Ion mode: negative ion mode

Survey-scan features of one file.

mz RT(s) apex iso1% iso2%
717.549 1054 2.8e1 - -
265.142 1054 1.9e1 - -
737.564 1055 1.9e1 - -
503.108 1055 7.1e0 - -
126.901 1056 2.6e1 - -
353.192 1056 8.1e0 - -
325.174 1057 2.5e1 - -
171.870 1057 1.4e1 - -
311.742 1057 6.1e0 - -
355.152 1058 2.1e1 - -
442.984 1058 1.6e1 - -
501.131 1058 1.3e1 - -
130.989 1058 1.2e1 - -
440.977 1059 2.1e1 - -
441.239 1059 2.0e1 - -
118.924 1059 1.4e1 - -
140.897 1059 1.0e1 - -
805.203 1059 9.7e0 - -
777.563 1059 9.5e0 - -
311.159 1060 1.6e1 - -
719.566 1060 1.4e1 - -
988.742 1060 1.0e1 - -
174.950 1060 9.1e0 - -
180.970 1062 2.9e1 - -
520.897 1062 2.9e1 - -
808.608 1062 2.3e1 - -
717.564 1062 2.2e1 - -
919.705 1062 1.3e1 - -
718.556 1062 1.3e1 - -
667.502 1062 1.2e1 - -
258.978 1063 2.4e1 - -
190.881 1063 1.8e1 - -
360.962 1063 1.4e1 - -
292.982 1063 1.4e1 - -
681.504 1063 1.1e1 - -
726.830 1063 1.0e1 - -
114.933 1064 2.6e1 - -
468.888 1064 1.9e1 - -
129.973 1064 1.5e1 - -
224.991 1064 1.2e1 - -
182.985 1066 3.0e1 - -
164.890 1066 1.8e1 - -
122.965 1071 3.2e1 - -
904.386 1072 3.4e1 - -
140.894 1076 3.4e1 - -
214.823 1076 3.1e1 - -
142.891 1076 2.9e1 - -
220.827 1077 3.4e1 - -
423.726 1077 3.2e1 - -
831.394 1078 3.0e1 - -
332.753 1078 2.7e1 - -
212.823 1080 2.0e1 - -
779.431 1081 3.3e1 - -
438.657 1081 3.3e1 - -
923.325 1081 2.7e1 - -
243.809 1081 2.2e1 - -
698.491 1082 3.2e1 - -
897.386 1082 2.6e1 - -
579.546 1083 3.3e1 - -
429.649 1083 3.1e1 - -
879.314 1083 3.1e1 - -
354.713 1083 2.9e1 - -
702.471 1083 2.7e1 - -
802.391 1083 2.4e1 - -
542.580 1084 3.4e1 - -
605.551 1084 3.3e1 - -
688.464 1085 2.8e1 - -
377.705 1086 3.4e1 - -
186.879 1086 2.4e1 - -
684.461 1086 2.3e1 - -
686.486 1087 3.3e1 - -
625.541 1088 2.9e1 - -
808.403 1088 2.7e1 - -
189.884 1088 2.2e1 - -
533.700 1088 2.1e1 - -
668.569 1089 2.7e1 - -
807.378 1090 3.3e1 - -
697.500 1090 3.1e1 - -
192.882 1090 2.3e1 - -
163.886 1090 2.1e1 - -
180.853 1091 1.8e1 - -
499.599 1092 3.3e1 - -
743.450 1092 2.6e1 - -
650.501 1092 2.4e1 - -
352.843 1092 2.1e1 - -
695.465 1093 3.2e1 - -
289.764 1093 2.5e1 - -
502.610 1094 3.4e1 - -
375.711 1094 3.0e1 - -
685.592 1094 2.4e1 - -
373.717 1094 2.2e1 - -
757.488 1095 3.0e1 - -
634.541 1095 2.8e1 - -
507.592 1096 3.2e1 - -
440.678 1096 2.9e1 - -
583.562 1096 2.7e1 - -
391.821 1096 2.4e1 - -
367.721 1097 3.1e1 - -
368.725 1098 3.1e1 - -
419.689 1098 2.5e1 - -
708.500 1099 2.3e1 - -
416.679 1099 2.3e1 - -
498.706 1099 1.5e1 - -
597.548 1100 2.9e1 - -
379.716 1100 2.3e1 - -
396.816 1101 2.6e1 - -
412.680 1102 2.2e1 - -
390.816 1103 3.3e1 - -
753.496 1103 2.9e1 - -
166.887 1103 2.0e1 - -
188.883 1104 2.8e1 - -
240.858 1104 2.4e1 - -
535.694 1104 2.3e1 - -
549.586 1104 2.2e1 - -
186.884 1104 1.9e1 - -
443.664 1105 2.3e1 - -
676.531 1106 3.0e1 - -
312.783 1106 2.8e1 - -
509.604 1106 2.7e1 - -
606.602 1106 2.4e1 - -
247.806 1106 2.0e1 - -
270.788 1106 1.9e1 - -
403.706 1107 2.8e1 - -
140.894 1107 2.1e1 - -
536.704 1108 2.4e1 - -
678.583 1108 1.6e1 - -
189.879 1108 1.4e1 - -
442.672 1109 3.0e1 - -
504.601 1109 2.9e1 - -
482.682 1109 2.5e1 - -
665.491 1109 2.4e1 - -
519.603 1110 3.0e1 - -
534.710 1110 2.9e1 - -
217.821 1110 2.7e1 - -
274.791 1110 2.2e1 - -
685.608 1110 1.8e1 - -
218.826 1111 2.4e1 - -
393.820 1111 2.3e1 - -
600.554 1111 2.1e1 - -
506.597 1112 3.2e1 - -
102.944 1112 3.1e1 - -
629.564 1112 2.9e1 - -
437.665 1112 2.6e1 - -
503.594 1112 2.6e1 - -
259.822 1112 1.4e1 - -
220.827 1113 2.5e1 - -
216.822 1113 2.3e1 - -
146.935 1113 1.9e1 - -
394.818 1114 3.3e1 - -
512.595 1114 3.2e1 - -
591.547 1114 3.0e1 - -
368.717 1114 2.7e1 - -
293.769 1114 1.5e1 - -
675.545 1115 2.6e1 - -
401.707 1115 2.0e1 - -
436.660 1116 2.6e1 - -
673.499 1116 1.6e1 - -
506.608 1117 3.2e1 - -
513.606 1117 2.3e1 - -
418.681 1117 2.1e1 - -
441.667 1117 1.6e1 - -
603.614 1119 2.3e1 - -
378.709 1119 1.9e1 - -
490.757 1119 1.3e1 - -
366.712 1120 3.0e1 - -
190.883 1120 2.7e1 - -
406.692 1120 2.2e1 - -
482.682 1120 2.1e1 - -
270.860 1120 1.7e1 - -
309.776 1121 2.3e1 - -
417.675 1121 1.7e1 - -
445.665 1122 2.5e1 - -
401.698 1123 2.8e1 - -
340.849 1123 2.0e1 - -
458.662 1123 2.0e1 - -
548.589 1123 1.9e1 - -
499.607 1123 1.6e1 - -
522.600 1124 2.5e1 - -
592.552 1124 2.1e1 - -
554.593 1124 1.9e1 - -
238.862 1124 1.4e1 - -
415.679 1124 1.3e1 - -
515.594 1124 1.2e1 - -
432.657 1125 1.8e1 - -
184.883 1126 1.6e1 - -
450.660 1127 3.2e1 - -
146.930 1127 2.2e1 - -
270.858 1127 2.0e1 - -
594.541 1128 1.9e1 - -
540.597 1128 1.8e1 - -
256.822 1128 1.2e1 - -
415.671 1128 1.1e1 - -
392.817 1130 2.7e1 - -
442.666 1130 2.4e1 - -
287.765 1130 1.4e1 - -
299.780 1131 3.1e1 - -
357.715 1131 2.9e1 - -
187.885 1131 2.6e1 - -
684.492 1131 2.3e1 - -
444.673 1131 2.2e1 - -
407.705 1131 2.0e1 - -
642.584 1131 1.5e1 - -
330.762 1131 1.4e1 - -
322.737 1131 1.4e1 - -
418.686 1132 2.5e1 - -
589.576 1132 2.2e1 - -
448.668 1133 3.3e1 - -
368.709 1133 2.3e1 - -
122.965 1133 2.2e1 - -
457.780 1133 1.3e1 - -
525.700 1133 1.2e1 - -
402.700 1134 2.0e1 - -
415.680 1134 1.8e1 - -
494.723 1134 1.7e1 - -
587.559 1136 2.2e1 - -
518.606 1136 1.9e1 - -
564.703 1136 1.5e1 - -
538.706 1137 2.1e1 - -
754.492 1137 1.7e1 - -
242.862 1138 1.6e1 - -
214.824 1138 1.6e1 - -
492.750 1138 1.6e1 - -
272.791 1139 2.4e1 - -
399.701 1139 1.8e1 - -
490.759 1139 1.8e1 - -
429.785 1139 1.7e1 - -
358.712 1140 2.9e1 - -
309.777 1140 1.9e1 - -
342.844 1140 1.6e1 - -
517.596 1140 1.5e1 - -
515.589 1140 9.7e0 - -
550.590 1141 1.0e1 - -
390.809 1142 3.0e1 - -
537.694 1142 1.6e1 - -
146.929 1143 2.0e1 - -
533.718 1143 1.8e1 - -
426.670 1143 1.6e1 - -
142.892 1144 2.5e1 - -
506.599 1144 2.5e1 - -
368.728 1144 2.5e1 - -
392.819 1144 2.3e1 - -
440.675 1144 2.2e1 - -
220.820 1144 2.0e1 - -
743.482 1144 1.9e1 - -
445.668 1144 1.8e1 - -
418.672 1144 1.6e1 - -
187.881 1144 1.5e1 - -
507.600 1145 2.7e1 - -
357.708 1145 1.7e1 - -
391.817 1146 1.8e1 - -
237.867 1146 1.2e1 - -
525.675 1147 2.7e1 - -
447.661 1147 2.5e1 - -
216.822 1147 2.0e1 - -
742.489 1147 1.3e1 - -
442.672 1148 2.6e1 - -
359.703 1148 2.5e1 - -
591.591 1148 2.4e1 - -
535.689 1148 2.3e1 - -
296.788 1148 2.1e1 - -
521.594 1148 1.9e1 - -
454.672 1148 1.6e1 - -
450.663 1149 3.0e1 - -
509.593 1150 2.1e1 - -
443.670 1151 2.0e1 - -
401.709 1151 1.8e1 - -
403.696 1151 1.6e1 - -
270.792 1151 1.6e1 - -
242.858 1151 1.5e1 - -
419.667 1151 1.3e1 - -
214.820 1151 1.3e1 - -
271.785 1151 1.2e1 - -
217.820 1152 2.0e1 - -
314.764 1152 1.7e1 - -
590.622 1152 1.2e1 - -
448.655 1153 3.1e1 - -
393.831 1153 1.9e1 - -
512.611 1154 2.4e1 - -
398.686 1154 1.9e1 - -
445.659 1154 1.6e1 - -
604.637 1154 1.2e1 - -
298.788 1155 3.2e1 - -
754.457 1155 1.7e1 - -
379.704 1155 1.3e1 - -
678.583 1155 1.1e1 - -
404.699 1156 2.6e1 - -
401.792 1156 1.7e1 - -
216.817 1156 1.6e1 - -
509.613 1157 2.8e1 - -
438.659 1157 2.3e1 - -
148.893 1157 1.2e1 - -
220.824 1158 3.1e1 - -
392.813 1158 2.3e1 - -
420.679 1159 1.7e1 - -
439.685 1159 1.7e1 - -
761.518 1159 1.5e1 - -
379.778 1159 1.1e1 - -
189.886 1159 1.0e1 - -
510.613 1160 2.0e1 - -
599.563 1160 1.9e1 - -
394.816 1161 2.4e1 - -
580.555 1161 1.5e1 - -
542.702 1162 1.3e1 - -
294.792 1163 1.2e1 - -
437.654 1164 2.0e1 - -
214.822 1164 1.5e1 - -
274.787 1165 2.1e1 - -
534.696 1165 1.7e1 - -
273.788 1165 1.6e1 - -
536.691 1166 1.6e1 - -
